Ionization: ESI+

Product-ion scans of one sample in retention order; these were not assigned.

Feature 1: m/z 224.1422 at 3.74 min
```
165.055: 1.00
121.065: 0.64
93.068: 0.57
119.048: 0.40
91.054: 0.34
165.070: 0.24
205.063: 0.23
166.061: 0.17
92.057: 0.13
79.051: 0.12
105.041: 0.12
118.041: 0.12
120.062: 0.11
121.050: 0.11
93.088: 0.11
136.059: 0.11
143.008: 0.11
143.034: 0.10
95.050: 0.10
133.999: 0.10
206.097: 0.10
135.047: 0.09
107.045: 0.09
113.964: 0.09
200.994: 0.09
207.026: 0.09
81.032: 0.09
122.068: 0.09
```

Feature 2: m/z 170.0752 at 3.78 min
```
136.061: 1.00
109.051: 0.26
128.936: 0.25
165.065: 0.22
143.127: 0.21
136.077: 0.20
142.107: 0.19
99.027: 0.14
139.078: 0.09
165.888: 0.07
136.033: 0.06
```

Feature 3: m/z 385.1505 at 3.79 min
```
136.063: 1.00
134.026: 0.56
88.021: 0.34
250.070: 0.28
134.036: 0.12
194.081: 0.08
232.958: 0.08
86.059: 0.07
115.038: 0.07
309.986: 0.07
148.059: 0.07
186.049: 0.07
354.223: 0.07
135.967: 0.07
225.088: 0.07
188.925: 0.06
290.000: 0.06
84.045: 0.06
184.091: 0.06
240.072: 0.06
248.928: 0.06
276.882: 0.05
359.887: 0.05
211.056: 0.05
281.068: 0.05
290.913: 0.05
301.155: 0.05
90.019: 0.05
```

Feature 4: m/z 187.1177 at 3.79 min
```
109.062: 1.00
169.096: 0.82
187.119: 0.42
108.080: 0.33
81.074: 0.27
154.096: 0.26
169.109: 0.24
116.969: 0.22
125.974: 0.22
137.049: 0.22
148.963: 0.22
128.070: 0.21
117.958: 0.20
118.968: 0.20
124.953: 0.20
89.948: 0.18
94.047: 0.17
103.057: 0.17
120.968: 0.17
144.955: 0.17
170.107: 0.17
171.985: 0.17
152.074: 0.15
183.044: 0.15
124.111: 0.12
110.058: 0.11
155.159: 0.11
101.972: 0.09
```

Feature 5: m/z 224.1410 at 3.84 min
```
165.056: 1.00
91.054: 0.82
93.070: 0.62
165.079: 0.19
91.065: 0.17
137.065: 0.16
121.066: 0.14
109.076: 0.13
103.054: 0.11
167.066: 0.10
126.054: 0.10
181.022: 0.10
119.048: 0.09
118.039: 0.08
170.920: 0.08
95.062: 0.08
122.036: 0.08
153.952: 0.08
77.041: 0.08
163.048: 0.07
154.131: 0.07
206.161: 0.07
155.016: 0.07
179.062: 0.07
211.003: 0.07
136.059: 0.07
211.125: 0.07
101.023: 0.06
```

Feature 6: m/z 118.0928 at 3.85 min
```
98.514: 1.00
109.985: 0.97
79.447: 0.38
114.023: 0.38
70.204: 0.26
```

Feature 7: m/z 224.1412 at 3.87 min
```
165.057: 1.00
93.071: 0.62
91.054: 0.32
121.065: 0.31
166.061: 0.27
119.047: 0.15
165.083: 0.14
165.070: 0.13
103.053: 0.12
132.084: 0.10
170.069: 0.08
157.083: 0.08
103.075: 0.08
79.058: 0.07
107.051: 0.07
136.065: 0.07
107.072: 0.07
163.038: 0.07
142.063: 0.07
84.961: 0.06
153.002: 0.06
92.059: 0.06
103.063: 0.06
144.039: 0.06
166.076: 0.06
170.972: 0.06
174.987: 0.06
177.997: 0.06
```

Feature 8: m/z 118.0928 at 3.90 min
```
114.044: 1.00
107.997: 0.97
113.967: 0.86
102.057: 0.83
101.996: 0.59
104.975: 0.34
77.930: 0.21
```

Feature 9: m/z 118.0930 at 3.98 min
```
118.096: 1.00
84.045: 0.34
77.936: 0.29
```

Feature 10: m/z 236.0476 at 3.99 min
```
176.985: 1.00
125.001: 0.53
221.088: 0.49
135.969: 0.39
125.046: 0.30
132.997: 0.30
172.011: 0.28
112.006: 0.27
115.051: 0.27
146.070: 0.26
190.058: 0.26
121.091: 0.25
159.970: 0.25
223.072: 0.25
97.016: 0.24
137.977: 0.24
194.017: 0.24
86.061: 0.23
136.959: 0.23
158.978: 0.23
88.955: 0.23
135.945: 0.23
143.012: 0.23
176.997: 0.23
106.993: 0.22
166.017: 0.21
72.940: 0.20
178.978: 0.20
```

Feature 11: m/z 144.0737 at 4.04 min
```
98.061: 1.00
98.074: 0.23
118.943: 0.21
118.066: 0.13
136.952: 0.11
123.946: 0.10
142.080: 0.10
115.981: 0.08
97.086: 0.08
93.906: 0.05
107.856: 0.04
138.926: 0.04
125.941: 0.04
99.089: 0.03
```

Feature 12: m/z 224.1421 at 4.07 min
```
165.053: 1.00
121.067: 0.81
93.071: 0.61
91.055: 0.55
165.062: 0.51
166.060: 0.24
95.061: 0.14
103.058: 0.14
78.049: 0.14
94.072: 0.13
77.034: 0.12
93.050: 0.12
91.063: 0.11
93.086: 0.11
169.034: 0.11
206.073: 0.11
220.091: 0.11
125.001: 0.11
127.038: 0.10
80.058: 0.10
88.023: 0.10
134.024: 0.09
167.062: 0.09
180.092: 0.09
203.111: 0.09
95.052: 0.08
102.046: 0.08
107.048: 0.08
```

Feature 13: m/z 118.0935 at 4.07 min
```
114.049: 1.00
107.951: 0.38
84.871: 0.27
109.974: 0.22
```

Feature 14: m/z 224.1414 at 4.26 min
```
165.056: 1.00
91.053: 0.47
93.069: 0.38
121.064: 0.37
166.060: 0.23
121.073: 0.21
91.063: 0.18
94.072: 0.13
209.132: 0.12
103.049: 0.10
92.064: 0.09
163.044: 0.08
103.056: 0.08
209.123: 0.08
122.063: 0.05
93.096: 0.05
89.038: 0.05
119.051: 0.05
165.101: 0.05
90.047: 0.04
92.057: 0.04
178.125: 0.04
95.053: 0.04
171.981: 0.04
91.011: 0.04
120.049: 0.04
169.032: 0.04
107.046: 0.04
```

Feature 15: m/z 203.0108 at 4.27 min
```
136.957: 1.00
144.068: 0.43
118.942: 0.36
123.970: 0.36
115.941: 0.27
161.013: 0.27
165.032: 0.27
98.063: 0.27
115.007: 0.27
126.965: 0.27
133.969: 0.27
125.963: 0.26
100.972: 0.25
157.092: 0.25
176.983: 0.25
188.069: 0.25
86.072: 0.24
156.066: 0.24
88.042: 0.23
113.960: 0.23
132.975: 0.23
155.978: 0.23
159.974: 0.23
178.980: 0.23
160.947: 0.22
162.972: 0.22
107.953: 0.22
115.086: 0.21
```

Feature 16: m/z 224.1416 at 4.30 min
```
165.057: 1.00
91.054: 0.74
121.066: 0.68
93.070: 0.67
209.127: 0.21
119.049: 0.19
161.059: 0.18
103.056: 0.17
77.042: 0.13
209.146: 0.13
94.074: 0.12
120.053: 0.11
79.052: 0.10
115.057: 0.10
178.123: 0.09
96.078: 0.08
92.052: 0.07
81.039: 0.07
154.077: 0.07
167.068: 0.07
105.060: 0.06
185.050: 0.06
118.089: 0.06
120.075: 0.06
138.052: 0.06
151.039: 0.06
165.091: 0.06
166.076: 0.06
```

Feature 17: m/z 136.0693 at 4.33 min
```
120.040: 1.00
91.055: 0.61
79.063: 0.52
119.063: 0.20
```

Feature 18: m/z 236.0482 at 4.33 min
```
176.985: 1.00
125.002: 0.53
175.019: 0.50
106.990: 0.50
136.953: 0.32
176.019: 0.24
131.049: 0.24
193.976: 0.24
106.062: 0.23
110.975: 0.23
135.967: 0.23
154.106: 0.23
221.083: 0.23
221.094: 0.22
194.988: 0.21
201.117: 0.21
107.996: 0.20
152.077: 0.20
193.056: 0.20
120.958: 0.19
143.028: 0.19
133.076: 0.19
133.007: 0.18
117.072: 0.17
193.989: 0.17
90.947: 0.17
100.969: 0.17
132.982: 0.17
```

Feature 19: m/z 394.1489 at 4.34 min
```
146.081: 1.00
202.050: 0.84
265.081: 0.67
220.060: 0.53
202.066: 0.45
204.067: 0.38
175.048: 0.35
101.057: 0.29
130.059: 0.29
303.069: 0.26
351.968: 0.25
290.015: 0.24
120.044: 0.23
137.045: 0.23
150.034: 0.22
160.978: 0.22
269.891: 0.22
282.919: 0.22
110.104: 0.22
115.065: 0.22
131.053: 0.22
192.090: 0.22
245.115: 0.22
251.104: 0.22
261.112: 0.22
349.199: 0.22
103.057: 0.21
264.131: 0.21
```

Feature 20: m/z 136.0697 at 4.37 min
```
119.036: 1.00
92.024: 0.18
94.041: 0.14
109.051: 0.13
108.070: 0.07
108.962: 0.07
129.066: 0.07
91.059: 0.06
100.047: 0.06
120.045: 0.06
134.102: 0.05
92.900: 0.04
93.024: 0.04
130.823: 0.04
120.848: 0.03
```

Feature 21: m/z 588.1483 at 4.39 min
```
261.999: 1.00
340.027: 0.91
226.004: 0.79
340.039: 0.76
453.048: 0.73
136.059: 0.68
267.006: 0.63
250.011: 0.60
207.991: 0.56
280.010: 0.50
322.022: 0.48
248.999: 0.43
236.008: 0.42
224.994: 0.41
393.054: 0.40
250.033: 0.39
394.044: 0.39
586.103: 0.37
249.998: 0.37
393.028: 0.36
457.088: 0.33
457.077: 0.32
293.018: 0.29
448.695: 0.29
224.980: 0.28
186.105: 0.27
225.013: 0.27
363.036: 0.27
```

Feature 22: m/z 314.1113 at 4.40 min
```
136.062: 1.00
97.028: 0.28
164.058: 0.12
296.080: 0.10
137.065: 0.07
178.073: 0.05
119.035: 0.04
179.035: 0.04
137.046: 0.04
148.062: 0.03
278.071: 0.03
143.019: 0.02
248.080: 0.02
```

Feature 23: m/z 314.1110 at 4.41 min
```
136.062: 1.00
97.029: 0.25
164.058: 0.12
137.064: 0.07
178.074: 0.05
296.083: 0.05
119.035: 0.05
179.035: 0.03
248.082: 0.03
143.016: 0.03
137.048: 0.02
278.069: 0.02
```

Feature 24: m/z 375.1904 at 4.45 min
```
183.094: 1.00
184.087: 0.58
331.178: 0.56
375.186: 0.52
186.113: 0.51
184.100: 0.49
185.102: 0.28
246.125: 0.28
331.035: 0.27
164.910: 0.25
206.991: 0.23
268.101: 0.23
115.051: 0.22
136.061: 0.22
155.060: 0.22
157.077: 0.21
96.062: 0.20
136.074: 0.20
164.991: 0.20
233.096: 0.20
308.194: 0.20
130.070: 0.20
134.067: 0.20
186.124: 0.20
224.139: 0.20
331.204: 0.20
349.022: 0.20
134.024: 0.19
```

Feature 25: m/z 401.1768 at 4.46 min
```
317.118: 1.00
365.139: 0.55
222.070: 0.38
317.100: 0.29
250.113: 0.28
178.081: 0.23
269.117: 0.23
250.131: 0.23
169.070: 0.22
256.083: 0.22
291.137: 0.21
365.180: 0.17
185.040: 0.16
190.085: 0.15
219.084: 0.15
321.887: 0.15
158.959: 0.14
163.059: 0.14
204.011: 0.14
283.906: 0.14
310.167: 0.14
364.137: 0.14
159.029: 0.14
194.087: 0.14
228.028: 0.14
277.979: 0.14
288.851: 0.14
340.049: 0.14
```

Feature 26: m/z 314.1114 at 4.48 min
```
136.062: 1.00
187.109: 0.48
97.028: 0.29
164.057: 0.13
119.038: 0.11
296.069: 0.11
253.122: 0.10
148.061: 0.09
227.036: 0.08
240.984: 0.07
232.080: 0.07
166.947: 0.06
270.120: 0.06
135.061: 0.06
143.017: 0.06
112.052: 0.06
187.094: 0.06
136.096: 0.06
130.056: 0.06
137.065: 0.06
139.038: 0.06
178.074: 0.06
295.216: 0.06
97.049: 0.05
141.065: 0.05
249.083: 0.05
103.054: 0.05
254.104: 0.05
```

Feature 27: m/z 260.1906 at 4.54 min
```
179.002: 1.00
176.984: 0.98
158.975: 0.72
177.985: 0.70
196.097: 0.54
84.045: 0.53
114.988: 0.41
141.959: 0.41
132.997: 0.40
177.958: 0.36
194.990: 0.35
153.959: 0.32
168.112: 0.29
148.072: 0.27
158.059: 0.27
150.952: 0.26
130.056: 0.25
144.030: 0.25
169.110: 0.25
90.951: 0.25
98.059: 0.25
130.112: 0.25
169.056: 0.25
184.102: 0.25
72.939: 0.24
120.954: 0.24
156.108: 0.24
202.050: 0.24
```

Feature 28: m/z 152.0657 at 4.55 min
```
135.029: 1.00
110.035: 0.61
109.053: 0.16
128.044: 0.16
107.036: 0.15
136.034: 0.15
111.040: 0.14
150.094: 0.11
92.026: 0.10
134.051: 0.09
123.056: 0.09
120.042: 0.08
106.030: 0.08
110.914: 0.06
94.060: 0.05
144.979: 0.04
135.124: 0.03
```

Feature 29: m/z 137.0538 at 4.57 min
```
110.036: 1.00
119.035: 0.40
94.041: 0.19
120.035: 0.13
111.039: 0.12
90.042: 0.11
126.065: 0.10
91.062: 0.10
82.039: 0.09
135.029: 0.09
113.067: 0.03
```

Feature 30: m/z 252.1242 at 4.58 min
```
136.060: 1.00
84.047: 0.52
193.087: 0.48
208.042: 0.30
182.025: 0.17
91.055: 0.15
136.101: 0.11
163.022: 0.11
211.067: 0.11
109.079: 0.11
118.066: 0.11
94.040: 0.10
130.047: 0.10
151.063: 0.09
165.052: 0.09
136.089: 0.08
121.012: 0.08
179.969: 0.08
119.039: 0.07
148.031: 0.07
182.930: 0.07
137.058: 0.07
149.007: 0.07
149.049: 0.07
200.928: 0.07
99.045: 0.07
111.031: 0.07
137.009: 0.07
```

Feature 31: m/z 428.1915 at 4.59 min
```
136.061: 1.00
344.127: 0.57
392.145: 0.51
268.106: 0.44
410.159: 0.39
136.073: 0.26
203.080: 0.23
345.125: 0.22
254.980: 0.19
130.050: 0.17
136.083: 0.17
208.060: 0.15
393.133: 0.15
261.091: 0.15
152.064: 0.15
227.994: 0.14
344.174: 0.12
365.192: 0.12
249.090: 0.11
344.105: 0.11
387.064: 0.11
148.077: 0.10
264.957: 0.10
91.058: 0.10
133.060: 0.10
348.936: 0.10
300.107: 0.10
409.090: 0.09
```

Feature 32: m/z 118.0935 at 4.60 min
```
118.097: 1.00
105.040: 0.63
104.046: 0.24
106.942: 0.23
76.932: 0.23
111.982: 0.21
113.949: 0.10
```

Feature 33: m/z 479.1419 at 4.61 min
```
415.102: 1.00
198.076: 0.38
136.060: 0.36
463.897: 0.32
224.054: 0.24
345.963: 0.24
433.148: 0.24
404.490: 0.23
241.077: 0.22
433.132: 0.22
116.077: 0.21
163.059: 0.21
189.068: 0.21
349.091: 0.20
397.088: 0.20
184.994: 0.19
242.064: 0.19
259.043: 0.19
296.029: 0.19
197.091: 0.18
422.182: 0.18
435.205: 0.18
336.131: 0.18
144.030: 0.17
167.080: 0.17
144.981: 0.16
311.149: 0.16
332.110: 0.16
```

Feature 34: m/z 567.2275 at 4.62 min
```
152.059: 1.00
284.098: 0.64
414.146: 0.19
233.093: 0.19
425.996: 0.19
249.020: 0.18
280.006: 0.17
119.083: 0.17
216.016: 0.17
118.083: 0.16
126.056: 0.16
238.020: 0.16
346.174: 0.16
466.674: 0.16
134.067: 0.16
428.167: 0.15
440.269: 0.15
523.034: 0.15
164.109: 0.14
368.161: 0.14
327.121: 0.14
341.117: 0.14
275.016: 0.13
285.101: 0.13
415.964: 0.13
439.511: 0.13
508.247: 0.13
509.093: 0.13
```

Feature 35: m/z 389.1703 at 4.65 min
```
260.101: 1.00
371.128: 0.85
142.066: 0.71
169.077: 0.67
142.069: 0.52
149.021: 0.51
330.058: 0.43
369.171: 0.36
185.067: 0.32
187.104: 0.32
313.132: 0.31
185.076: 0.29
147.081: 0.28
243.078: 0.27
372.126: 0.27
136.062: 0.24
335.679: 0.24
114.024: 0.23
336.052: 0.23
119.081: 0.21
289.158: 0.21
267.177: 0.21
330.135: 0.21
130.044: 0.20
226.896: 0.20
143.069: 0.20
333.157: 0.20
280.083: 0.19
```

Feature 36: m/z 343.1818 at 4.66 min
```
326.139: 1.00
84.042: 0.70
86.059: 0.65
326.124: 0.65
195.076: 0.48
213.089: 0.36
280.127: 0.36
224.051: 0.35
250.087: 0.33
135.042: 0.32
94.071: 0.30
114.052: 0.30
123.051: 0.30
192.086: 0.30
105.032: 0.29
130.047: 0.29
194.149: 0.29
339.829: 0.29
261.074: 0.28
97.028: 0.27
172.009: 0.27
230.130: 0.27
241.926: 0.27
110.096: 0.26
133.081: 0.26
152.074: 0.26
189.049: 0.26
223.060: 0.26
```

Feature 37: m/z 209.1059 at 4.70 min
```
174.055: 1.00
146.062: 0.73
105.069: 0.40
94.062: 0.35
118.064: 0.34
149.058: 0.32
120.043: 0.27
136.074: 0.21
132.043: 0.21
104.054: 0.20
121.060: 0.19
147.062: 0.19
78.033: 0.18
92.046: 0.18
135.095: 0.18
175.056: 0.18
151.086: 0.17
165.069: 0.17
158.092: 0.16
192.064: 0.16
192.103: 0.16
91.058: 0.16
131.999: 0.14
148.079: 0.14
163.087: 0.14
154.085: 0.10
123.165: 0.09
141.976: 0.09
```

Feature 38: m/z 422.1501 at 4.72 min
```
275.070: 1.00
275.054: 0.64
190.052: 0.52
293.074: 0.49
130.047: 0.40
174.105: 0.35
214.015: 0.35
182.025: 0.35
97.031: 0.31
347.083: 0.30
116.017: 0.29
290.902: 0.27
294.084: 0.27
405.244: 0.27
204.092: 0.25
224.116: 0.23
284.140: 0.23
203.082: 0.22
388.152: 0.22
154.049: 0.22
82.071: 0.21
164.081: 0.21
130.096: 0.20
102.052: 0.20
121.077: 0.20
186.105: 0.20
277.061: 0.20
292.070: 0.20
```

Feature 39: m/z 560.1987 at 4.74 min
```
431.123: 1.00
156.012: 0.62
182.027: 0.31
269.061: 0.24
432.131: 0.24
302.085: 0.23
542.152: 0.19
269.057: 0.19
158.007: 0.18
302.080: 0.17
302.089: 0.17
156.025: 0.17
485.130: 0.14
269.078: 0.12
356.083: 0.10
182.040: 0.08
268.034: 0.08
199.054: 0.08
303.085: 0.08
304.079: 0.07
145.061: 0.07
543.160: 0.07
271.063: 0.07
310.094: 0.07
433.102: 0.06
257.086: 0.06
130.046: 0.06
210.018: 0.06
```

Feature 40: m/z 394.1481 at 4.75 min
```
175.038: 1.00
265.080: 0.92
203.080: 0.83
248.060: 0.69
247.072: 0.67
130.053: 0.60
202.049: 0.52
204.063: 0.48
84.043: 0.42
376.118: 0.40
103.054: 0.35
202.061: 0.34
84.053: 0.33
176.069: 0.31
378.178: 0.29
174.049: 0.29
376.096: 0.29
331.084: 0.28
156.051: 0.28
130.065: 0.27
205.069: 0.25
266.117: 0.25
347.700: 0.24
177.081: 0.23
215.132: 0.22
267.072: 0.22
331.096: 0.22
363.118: 0.22
```

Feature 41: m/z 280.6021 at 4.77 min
```
84.045: 1.00
156.011: 0.95
279.094: 0.61
128.017: 0.43
130.051: 0.40
182.029: 0.32
149.023: 0.26
268.025: 0.25
164.014: 0.25
136.022: 0.18
176.982: 0.17
219.054: 0.16
199.058: 0.16
124.042: 0.14
121.031: 0.12
222.023: 0.12
179.001: 0.11
265.067: 0.11
248.043: 0.11
210.021: 0.11
102.055: 0.11
135.946: 0.11
133.051: 0.10
136.952: 0.09
100.023: 0.09
268.042: 0.09
201.060: 0.08
145.062: 0.08
```

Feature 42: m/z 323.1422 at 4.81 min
```
294.094: 1.00
306.100: 0.61
96.047: 0.51
239.105: 0.48
84.045: 0.45
228.986: 0.44
266.175: 0.44
136.077: 0.42
139.004: 0.42
130.047: 0.41
149.079: 0.41
209.091: 0.41
260.103: 0.41
279.108: 0.41
280.078: 0.41
180.068: 0.39
208.896: 0.39
231.050: 0.39
306.130: 0.39
90.035: 0.38
108.045: 0.38
207.215: 0.38
263.974: 0.38
286.960: 0.38
295.121: 0.38
302.078: 0.38
309.121: 0.38
234.064: 0.37
```

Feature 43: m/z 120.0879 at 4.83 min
```
103.054: 1.00
91.054: 0.25
104.057: 0.13
118.086: 0.13
93.069: 0.09
102.046: 0.05
91.065: 0.04
104.067: 0.04
92.050: 0.03
92.058: 0.03
102.054: 0.03
94.063: 0.03
77.037: 0.03
105.042: 0.03
118.064: 0.03
```

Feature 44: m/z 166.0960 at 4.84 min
```
120.081: 1.00
103.055: 0.35
121.084: 0.12
91.054: 0.09
93.070: 0.05
107.048: 0.04
104.057: 0.04
```

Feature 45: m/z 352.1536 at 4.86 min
```
308.143: 1.00
170.079: 0.65
120.080: 0.58
290.134: 0.53
250.114: 0.50
249.070: 0.49
250.124: 0.34
231.067: 0.26
166.086: 0.24
118.089: 0.20
309.145: 0.17
121.080: 0.17
291.138: 0.16
188.065: 0.15
120.057: 0.14
144.076: 0.14
310.148: 0.12
124.080: 0.12
112.010: 0.12
201.065: 0.12
217.045: 0.11
250.075: 0.11
251.128: 0.10
338.115: 0.10
148.075: 0.09
221.071: 0.09
147.056: 0.09
156.066: 0.09
```

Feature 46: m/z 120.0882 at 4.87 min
```
103.054: 1.00
91.054: 0.25
104.057: 0.13
93.070: 0.12
95.050: 0.04
102.048: 0.04
77.038: 0.04
118.065: 0.03
118.084: 0.02
92.058: 0.02
```

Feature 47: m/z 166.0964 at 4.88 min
```
120.081: 1.00
103.055: 0.31
121.084: 0.15
91.054: 0.09
104.058: 0.04
93.071: 0.04
107.050: 0.03
```

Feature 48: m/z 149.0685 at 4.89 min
```
103.055: 1.00
93.070: 0.32
104.056: 0.32
79.051: 0.28
107.048: 0.22
91.054: 0.16
77.047: 0.10
111.054: 0.07
108.026: 0.07
80.056: 0.06
81.035: 0.06
121.030: 0.05
78.048: 0.05
108.912: 0.04
145.819: 0.02
```

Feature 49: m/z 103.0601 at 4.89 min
```
77.040: 1.00
77.038: 0.67
77.043: 0.59
95.053: 0.36
88.024: 0.27
```

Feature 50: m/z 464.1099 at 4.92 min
```
252.073: 1.00
162.077: 0.28
192.052: 0.16
253.077: 0.12
252.095: 0.12
188.058: 0.10
206.069: 0.08
234.063: 0.05
136.062: 0.04
148.061: 0.02
192.074: 0.02
252.120: 0.02
```

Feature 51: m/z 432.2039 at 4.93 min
```
166.087: 1.00
120.081: 0.46
167.089: 0.13
120.099: 0.12
122.061: 0.09
103.056: 0.08
176.012: 0.08
385.083: 0.08
121.076: 0.07
187.086: 0.07
121.087: 0.06
348.070: 0.05
92.972: 0.05
299.034: 0.05
209.099: 0.05
231.057: 0.05
134.113: 0.05
150.045: 0.05
180.100: 0.04
351.408: 0.04
217.998: 0.04
267.127: 0.04
268.111: 0.04
319.965: 0.04
97.029: 0.04
114.021: 0.04
118.084: 0.04
266.005: 0.04
```
